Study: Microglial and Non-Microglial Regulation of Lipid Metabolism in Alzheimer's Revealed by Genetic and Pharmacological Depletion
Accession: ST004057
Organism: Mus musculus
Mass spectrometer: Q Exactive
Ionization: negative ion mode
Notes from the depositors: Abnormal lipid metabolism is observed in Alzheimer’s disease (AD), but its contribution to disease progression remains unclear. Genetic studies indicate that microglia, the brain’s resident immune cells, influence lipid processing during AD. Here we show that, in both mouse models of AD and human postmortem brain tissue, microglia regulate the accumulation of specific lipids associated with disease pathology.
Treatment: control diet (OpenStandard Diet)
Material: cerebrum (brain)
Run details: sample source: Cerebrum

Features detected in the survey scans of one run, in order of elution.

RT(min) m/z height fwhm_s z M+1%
2.68 784.483 6.7e3 3 - -
2.69 988.926 1.0e4 4 - -
2.69 857.928 9.2e3 7 - -
2.69 818.485 8.3e3 5 - -
2.69 921.926 7.2e3 5 - -
2.69 799.484 7.0e3 4 - -
2.70 644.957 7.3e3 4 - -
2.72 957.786 8.2e3 12 - -
2.72 952.928 6.0e3 3 - -
2.74 785.550 9.7e3 12 - -
2.75 797.563 1.1e4 8 - -
2.76 750.933 1.4e4 10 - -
2.76 767.935 1.3e4 17 - -
2.76 780.948 1.1e4 7 - -
2.76 748.476 1.1e4 8 - -
2.76 833.927 9.0e3 4 - -
2.76 659.446 1.2e4 72 - -
2.76 678.905 8.9e3 11 - -
2.76 920.940 7.8e3 7 - -
2.77 791.936 1.5e4 19 - -
2.77 893.426 1.3e4 10 - -
2.77 817.932 1.1e4 6 - -
2.77 809.515 1.1e4 9 - -
2.77 726.499 1.0e4 4 - -
2.77 683.324 1.0e4 32 - -
2.77 838.536 9.1e3 5 - -
2.77 822.539 8.8e3 9 - -
2.77 729.560 8.4e3 7 - -
2.77 628.909 7.8e3 7 - -
2.78 879.498 1.1e4 19 - -
2.78 943.801 1.0e4 10 - -
2.78 602.507 9.0e3 15 - -
2.78 725.490 8.5e3 4 - -
2.78 796.985 7.2e3 4 - -
2.79 594.961 1.2e4 22 - -
2.79 942.419 1.1e4 21 - -
2.79 740.382 1.0e4 7 - -
2.79 752.846 1.0e4 12 - -
2.79 884.942 9.4e3 6 - -
2.79 566.951 7.6e3 9 - -
2.79 773.491 7.5e3 6 - -
2.79 988.925 7.4e3 6 - -
2.80 710.444 1.5e4 7 - -
2.81 738.958 1.2e4 8 - -
2.81 894.941 1.1e4 8 - -
2.81 748.483 1.1e4 16 - -
2.81 702.962 1.0e4 9 - -
2.82 686.951 1.4e4 38 - -
2.82 825.575 1.1e4 23 - -
2.82 806.589 8.0e3 4 - -
2.83 551.245 1.3e4 10 - -
2.83 645.910 1.0e4 6 - -
2.83 810.436 9.4e3 6 - -
2.83 814.557 8.7e3 10 - -
2.83 666.342 8.5e3 3 - -
2.84 758.531 9.7e3 14 - -
2.84 644.957 9.0e3 16 - -
2.84 691.455 8.9e3 9 - -
2.84 586.957 8.6e3 21 - -
2.84 661.544 7.8e3 4 - -
2.84 643.552 7.8e3 3 - -
2.84 745.555 7.5e3 5 - -
2.84 984.936 6.9e3 4 - -
2.85 659.535 1.2e4 28 - -
2.85 573.106 7.5e3 4 - -
2.87 809.429 1.5e4 17 - -
2.87 846.636 1.1e4 50 - -
2.87 837.545 1.1e4 3 - -
2.87 772.984 9.4e3 7 - -
2.87 686.854 8.2e3 7 - -
2.87 840.932 7.7e3 4 - -
2.87 726.499 7.6e3 4 - -
2.87 993.923 7.3e3 3 - -
2.88 892.615 1.0e4 6 - -
2.88 844.532 7.7e3 2 - -
2.89 603.403 1.1e4 44 - -
2.89 702.962 8.8e3 4 - -
2.90 822.539 7.5e3 2 - -
2.90 719.146 6.2e3 3 - -
2.90 750.481 9.1e3 8 - -
2.90 729.560 7.7e3 8 - -
2.91 575.371 7.1e3 3 - -
2.93 791.937 1.7e4 5 - -
2.93 658.937 1.2e4 12 - -
2.93 802.956 1.2e4 11 - -
2.93 684.942 1.1e4 5 - -
2.93 892.423 1.1e4 9 - -
2.93 804.935 1.1e4 11 - -
2.94 797.563 1.2e4 35 - -
2.94 810.436 1.1e4 4 - -
2.94 796.511 1.1e4 42 - -
2.94 993.923 1.0e4 6 - -
2.94 700.937 1.0e4 7 - -
2.94 656.941 1.0e4 29 - -
2.94 670.941 9.4e3 6 - -
2.94 984.936 9.0e3 5 - -
2.94 678.906 8.9e3 8 - -
2.94 701.529 8.8e3 7 - -
2.94 811.895 8.6e3 6 - -
2.94 662.431 7.8e3 6 - -
